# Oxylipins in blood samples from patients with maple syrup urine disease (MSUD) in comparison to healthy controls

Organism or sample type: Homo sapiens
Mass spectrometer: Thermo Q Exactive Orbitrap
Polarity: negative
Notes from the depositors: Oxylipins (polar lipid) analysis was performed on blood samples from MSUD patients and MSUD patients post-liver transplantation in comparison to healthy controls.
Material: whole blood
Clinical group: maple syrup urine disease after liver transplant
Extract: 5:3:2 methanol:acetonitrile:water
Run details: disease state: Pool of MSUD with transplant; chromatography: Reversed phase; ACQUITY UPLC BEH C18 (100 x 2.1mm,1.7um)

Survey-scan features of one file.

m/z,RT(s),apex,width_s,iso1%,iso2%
522.284,301,7.7e5,3,26,-
496.268,301,1.7e6,3,26,5
664.420,302,2.8e6,3,37,8
116.927,302,2.6e6,2,-,-
492.220,302,6.2e5,4,49,-
571.289,302,2.6e6,3,29,6
528.310,303,8.5e6,3,30,6
116.927,303,2.8e6,3,-,-
576.331,304,6.9e5,5,34,-
478.294,305,2.8e7,3,26,4
546.282,305,1.4e6,3,28,5
554.346,305,7.1e5,4,30,6
680.415,306,1.2e6,4,38,9
524.336,306,1.6e6,3,29,-
578.347,306,1.1e6,5,30,-
681.297,307,7.5e6,3,38,9
622.373,307,6.2e5,3,31,-
522.284,308,3.2e6,4,28,5
112.984,308,9.5e5,39,-,-
597.305,308,5.7e5,3,32,7
526.352,309,3.7e6,3,27,5
358.242,309,1.1e6,3,22,4
339.200,310,4.2e6,8,20,4
271.228,310,8.7e5,3,19,-
554.346,310,1.5e6,3,29,6
694.430,312,2.5e6,3,39,9
436.283,313,1.9e7,3,24,3
504.271,313,9.2e5,3,25,-
552.367,313,1.7e6,3,29,6
438.300,314,2.9e6,2,23,4
116.927,315,2.8e6,16,-,-
301.217,315,2.4e6,2,22,2
466.294,315,6.9e5,3,23,4
409.236,317,2.3e6,3,21,4
462.299,317,5.0e6,3,25,-
606.378,318,9.2e5,4,34,7
562.352,318,7.8e5,4,35,6
277.217,318,2.3e6,3,20,2
464.315,318,7.9e5,3,26,4
568.362,319,5.9e6,3,30,6
435.252,323,6.8e5,3,22,-
478.294,323,5.5e5,3,27,-
271.228,323,1.9e6,3,18,-
694.358,325,8.4e5,3,34,-
227.201,325,4.1e6,3,15,1
480.310,325,2.2e6,3,25,5
269.212,325,2.0e6,3,18,-
594.342,325,6.8e5,2,32,6
666.399,325,5.6e5,5,35,7
568.362,326,2.8e7,3,30,6
636.350,326,9.9e5,4,31,6
678.363,326,9.0e5,3,35,-
508.340,326,9.0e5,3,30,7
558.333,326,8.5e5,3,32,30
524.299,329,1.0e7,3,27,5
327.233,329,4.8e6,3,24,3
450.299,329,6.5e5,3,26,-
638.331,329,3.4e6,3,33,8
297.244,329,7.6e5,3,20,-
624.316,330,1.0e6,3,30,-
253.217,330,3.0e6,3,18,1
578.347,330,7.7e5,5,31,6
692.451,330,7.2e5,3,35,8
599.320,331,6.5e5,3,30,8
480.310,331,1.2e7,3,25,5
295.228,331,5.9e5,4,20,-
666.363,332,1.0e6,4,36,-
116.927,334,2.4e6,12,-,-
303.233,334,3.2e7,2,21,2
608.321,334,2.2e6,2,30,-
622.336,335,6.4e6,3,33,8
546.281,335,5.7e5,3,28,-
524.299,335,5.9e7,3,28,5
537.416,335,1.7e6,3,41,-
682.394,335,1.0e6,3,38,8
640.347,335,1.0e6,3,32,7
437.267,335,6.9e5,3,22,10
134.046,335,6.3e5,6,-,-
241.217,336,5.7e5,4,17,-
539.432,336,1.0e6,3,35,6
697.357,337,8.7e5,3,40,11
636.352,337,5.6e5,3,36,-
479.284,337,7.4e5,3,27,-
786.493,337,6.5e5,8,47,-
599.320,338,4.6e6,3,32,7
279.233,338,2.5e7,3,20,2
329.249,338,1.6e6,2,24,3
387.275,338,1.1e6,3,23,5
467.374,338,9.0e5,3,30,5
664.347,339,8.0e5,4,36,-
722.462,339,6.3e5,3,42,11
445.332,339,6.5e5,4,33,-
650.368,340,2.2e6,3,36,8
241.217,340,1.3e6,3,16,-
386.274,341,7.8e5,3,-,-
464.315,341,4.0e6,2,26,3
539.432,341,7.8e5,4,34,-
305.249,343,7.5e5,3,20,2
593.479,345,6.1e5,5,39,-
255.233,346,5.7e6,3,18,1
281.248,347,2.7e6,3,20,2
595.495,348,1.4e6,3,39,9
283.264,352,2.0e6,3,19,2
671.466,375,5.9e5,3,40,11
